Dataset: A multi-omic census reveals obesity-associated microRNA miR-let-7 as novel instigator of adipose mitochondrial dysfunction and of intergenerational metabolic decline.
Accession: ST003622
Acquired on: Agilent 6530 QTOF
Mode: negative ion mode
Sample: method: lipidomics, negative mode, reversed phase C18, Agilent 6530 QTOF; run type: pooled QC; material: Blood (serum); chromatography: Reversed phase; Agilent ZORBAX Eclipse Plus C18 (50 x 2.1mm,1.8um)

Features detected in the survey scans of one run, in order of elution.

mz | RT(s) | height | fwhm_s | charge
800.567 | 389 | 1.6e3 | 7 | 1
197.967 | 389 | 1.4e3 | 21 | -
667.599 | 390 | 2.1e3 | 8 | -
423.150 | 390 | 1.3e3 | 14 | -
59.080 | 391 | 3.2e3 | 14 | -
878.650 | 391 | 2.2e3 | 6 | 1
956.663 | 391 | 2.0e3 | 7 | 1
563.466 | 391 | 1.2e3 | 8 | -
288.012 | 391 | 1.9e3 | 4 | -
283.040 | 391 | 1.8e3 | 15 | -
155.012 | 391 | 1.6e3 | 4 | -
819.611 | 391 | 1.4e3 | 9 | -
794.573 | 391 | 1.2e3 | 9 | -
924.672 | 392 | 3.0e3 | 8 | 1
269.251 | 392 | 1.5e3 | 6 | -
826.643 | 392 | 1.2e3 | 9 | -
978.644 | 393 | 2.3e3 | 7 | 1
862.640 | 393 | 1.8e3 | 9 | 1
802.580 | 393 | 1.6e3 | 5 | -
297.088 | 393 | 1.2e3 | 26 | -
171.102 | 394 | 1.6e3 | 6 | -
861.635 | 394 | 1.4e3 | 7 | -
447.037 | 394 | 1.2e3 | 14 | -
400.150 | 395 | 3.0e3 | 63 | -
1003.662 | 395 | 1.9e3 | 8 | 1
1173.688 | 395 | 1.5e3 | 7 | -
1091.684 | 395 | 2.8e3 | 7 | 1
581.434 | 395 | 2.3e3 | 6 | 1
1085.668 | 395 | 1.6e3 | 7 | 1
1167.667 | 395 | 1.5e3 | 6 | 1
288.019 | 395 | 1.4e3 | 5 | -
822.630 | 395 | 1.3e3 | 7 | -
219.013 | 395 | 1.2e3 | 6 | -
209.009 | 396 | 2.2e3 | 44 | -
899.653 | 396 | 1.9e3 | 9 | -
970.712 | 396 | 1.2e3 | 12 | -
930.663 | 396 | 1.1e3 | 5 | -
771.637 | 396 | 2.5e3 | 8 | 1
294.185 | 396 | 1.5e3 | 16 | -
704.558 | 396 | 1.5e3 | 10 | 1
823.630 | 396 | 1.3e3 | 6 | -
852.651 | 396 | 1.2e3 | 7 | 1
531.446 | 396 | 1.2e3 | 6 | -
129.061 | 396 | 1.1e3 | 9 | -
832.645 | 397 | 2.0e3 | 11 | 1
269.096 | 397 | 1.9e3 | 5 | -
821.629 | 397 | 1.8e3 | 7 | -
195.089 | 397 | 1.4e3 | 12 | -
241.221 | 397 | 1.4e3 | 64 | -
926.678 | 397 | 1.2e3 | 9 | -
321.009 | 397 | 1.2e3 | 7 | -
212.104 | 397 | 1.1e3 | 21 | -
217.126 | 398 | 2.0e3 | 7 | -
283.041 | 398 | 1.7e3 | 5 | -
340.129 | 398 | 1.7e3 | 39 | -
352.219 | 399 | 1.4e3 | 7 | -
888.670 | 399 | 1.3e3 | 7 | -
1117.698 | 399 | 3.1e3 | 7 | 1
942.683 | 399 | 2.6e3 | 7 | 1
804.613 | 399 | 2.4e3 | 9 | 1
285.186 | 399 | 2.3e3 | 179 | -
1029.677 | 399 | 2.0e3 | 8 | -
890.688 | 399 | 1.9e3 | 8 | 1
836.635 | 399 | 1.8e3 | 9 | 1
1193.682 | 399 | 1.6e3 | 8 | -
511.354 | 399 | 1.3e3 | 66 | -
719.531 | 399 | 1.1e3 | 9 | -
838.645 | 399 | 1.1e3 | 5 | -
203.034 | 400 | 1.5e3 | 9 | -
1275.684 | 400 | 1.2e3 | 7 | -
1011.661 | 400 | 1.1e3 | 7 | 1
931.666 | 400 | 1.1e3 | 4 | 1
155.005 | 400 | 1.8e3 | 27 | -
1199.700 | 400 | 1.8e3 | 8 | 1
1111.682 | 400 | 1.8e3 | 7 | 1
269.249 | 400 | 1.6e3 | 11 | -
699.525 | 400 | 1.3e3 | 8 | -
797.656 | 401 | 2.5e3 | 9 | -
352.215 | 401 | 1.7e3 | 8 | -
171.101 | 401 | 1.6e3 | 6 | -
930.651 | 401 | 1.6e3 | 7 | -
321.012 | 401 | 1.2e3 | 2 | -
305.221 | 401 | 2.6e3 | 3 | -
128.038 | 401 | 1.2e3 | 14 | -
1194.687 | 401 | 1.2e3 | 6 | -
1030.682 | 402 | 1.4e3 | 8 | 1
856.679 | 402 | 1.4e3 | 14 | -
870.639 | 402 | 1.1e3 | 7 | -
650.575 | 402 | 3.0e3 | 7 | 1
421.159 | 402 | 2.0e3 | 25 | -
912.664 | 402 | 1.2e3 | 13 | -
240.103 | 402 | 1.1e3 | 10 | -
626.571 | 403 | 2.7e3 | 7 | 1
181.074 | 403 | 1.9e3 | 32 | -
234.982 | 403 | 1.2e3 | 18 | -
855.672 | 403 | 3.3e3 | 8 | -
936.675 | 403 | 1.7e3 | 7 | 1
916.694 | 403 | 1.4e3 | 2 | -
940.668 | 404 | 3.2e3 | 7 | -
886.693 | 404 | 2.7e3 | 5 | 1
862.656 | 404 | 2.5e3 | 7 | 1
341.115 | 404 | 2.4e3 | 55 | -
968.699 | 404 | 2.2e3 | 5 | 1
482.154 | 404 | 1.1e3 | 30 | -
339.200 | 404 | 1.1e3 | 10 | -
909.656 | 405 | 2.4e3 | 7 | -
499.174 | 405 | 2.4e3 | 73 | 1
283.038 | 405 | 1.6e3 | 8 | -
134.050 | 405 | 1.2e3 | 54 | -
889.676 | 405 | 1.2e3 | 12 | -
202.036 | 405 | 1.1e3 | 13 | -
728.562 | 405 | 3.3e3 | 8 | 1
916.705 | 405 | 1.4e3 | 4 | -
454.121 | 406 | 1.5e3 | 16 | -
640.588 | 406 | 1.3e3 | 5 | -
868.631 | 406 | 1.2e3 | 11 | -
667.605 | 406 | 1.1e3 | 14 | -
359.001 | 406 | 1.9e3 | 49 | -
233.035 | 406 | 1.8e3 | 10 | -
335.039 | 406 | 1.4e3 | 12 | -
520.913 | 406 | 1.3e3 | 6 | -
867.661 | 406 | 1.1e3 | 6 | -
724.573 | 407 | 2.7e3 | 6 | 1
610.578 | 407 | 2.4e3 | 7 | 1
101.008 | 407 | 2.2e3 | 7 | -
353.209 | 407 | 1.6e3 | 11 | -
646.556 | 407 | 1.3e3 | 6 | 1
203.034 | 407 | 1.3e3 | 7 | -
790.578 | 407 | 1.3e3 | 7 | 1
321.007 | 407 | 1.1e3 | 5 | -
824.662 | 407 | 3.3e3 | 7 | 1
269.093 | 407 | 2.2e3 | 5 | -
666.605 | 407 | 1.8e3 | 11 | -
169.063 | 407 | 1.1e3 | 3 | -
401.141 | 408 | 1.2e3 | 17 | -
477.394 | 408 | 1.5e3 | 11 | -
423.144 | 408 | 1.2e3 | 13 | -
766.572 | 409 | 1.1e3 | 6 | 1
812.582 | 409 | 1.8e3 | 7 | 1
353.210 | 409 | 1.6e3 | 19 | -
430.160 | 409 | 1.5e3 | 23 | -
676.591 | 410 | 2.7e3 | 8 | -
422.134 | 410 | 2.2e3 | 7 | -
766.578 | 410 | 1.1e3 | 6 | 1
875.664 | 410 | 3.2e3 | 13 | 1
396.397 | 410 | 2.3e3 | 11 | -
638.577 | 410 | 2.0e3 | 7 | -
121.035 | 410 | 1.7e3 | 20 | -
171.101 | 410 | 1.3e3 | 7 | -
449.004 | 410 | 1.3e3 | 37 | -
305.219 | 411 | 2.4e3 | 49 | -
311.172 | 411 | 1.4e3 | 11 | -
956.665 | 411 | 1.3e3 | 9 | -
174.006 | 411 | 1.6e3 | 16 | -
280.983 | 411 | 1.1e3 | 20 | -
430.158 | 412 | 1.1e3 | 4 | -
276.996 | 412 | 3.3e3 | 51 | -
623.576 | 412 | 2.4e3 | 8 | 1
696.604 | 412 | 2.0e3 | 11 | 1
750.585 | 412 | 1.4e3 | 7 | 1
677.566 | 412 | 1.1e3 | 3 | -
309.178 | 413 | 2.4e3 | 47 | -
695.539 | 413 | 2.3e3 | 11 | -
352.218 | 413 | 1.3e3 | 10 | -
130.948 | 413 | 1.3e3 | 14 | -
221.004 | 413 | 1.2e3 | 20 | -
430.163 | 413 | 1.1e3 | 6 | -
174.008 | 413 | 1.2e3 | 9 | -
581.398 | 413 | 1.1e3 | 10 | -
423.151 | 413 | 1.1e3 | 14 | -
138.024 | 414 | 1.4e3 | 51 | -
203.032 | 414 | 1.4e3 | 15 | -
269.096 | 414 | 1.6e3 | 3 | -
253.037 | 414 | 1.4e3 | 9 | -
161.048 | 414 | 1.1e3 | 12 | -
223.144 | 415 | 1.9e3 | 9 | -
288.018 | 416 | 1.3e3 | 3 | -
941.689 | 416 | 2.7e3 | 8 | -
858.664 | 416 | 2.1e3 | 8 | -
664.588 | 416 | 1.3e3 | 6 | -
158.942 | 416 | 1.3e3 | 18 | -
910.659 | 417 | 2.3e3 | 8 | 1
906.668 | 417 | 1.5e3 | 9 | 1
841.636 | 417 | 1.8e3 | 8 | -
283.037 | 417 | 1.7e3 | 8 | -
946.656 | 417 | 1.4e3 | 7 | 1
1023.697 | 417 | 1.3e3 | 8 | 1
580.399 | 418 | 2.3e3 | 17 | -
882.661 | 418 | 1.8e3 | 12 | -
269.092 | 418 | 1.7e3 | 8 | -
783.951 | 418 | 1.5e3 | 5 | -
1006.679 | 418 | 1.5e3 | 7 | -
195.088 | 418 | 1.4e3 | 9 | -
851.653 | 418 | 1.2e3 | 9 | -
1173.758 | 418 | 2.8e3 | 7 | 1
337.235 | 418 | 1.4e3 | 19 | -
896.977 | 419 | 1.4e3 | 3 | -
850.651 | 419 | 1.6e3 | 9 | -
901.671 | 419 | 1.2e3 | 7 | -
181.077 | 419 | 1.2e3 | 5 | -
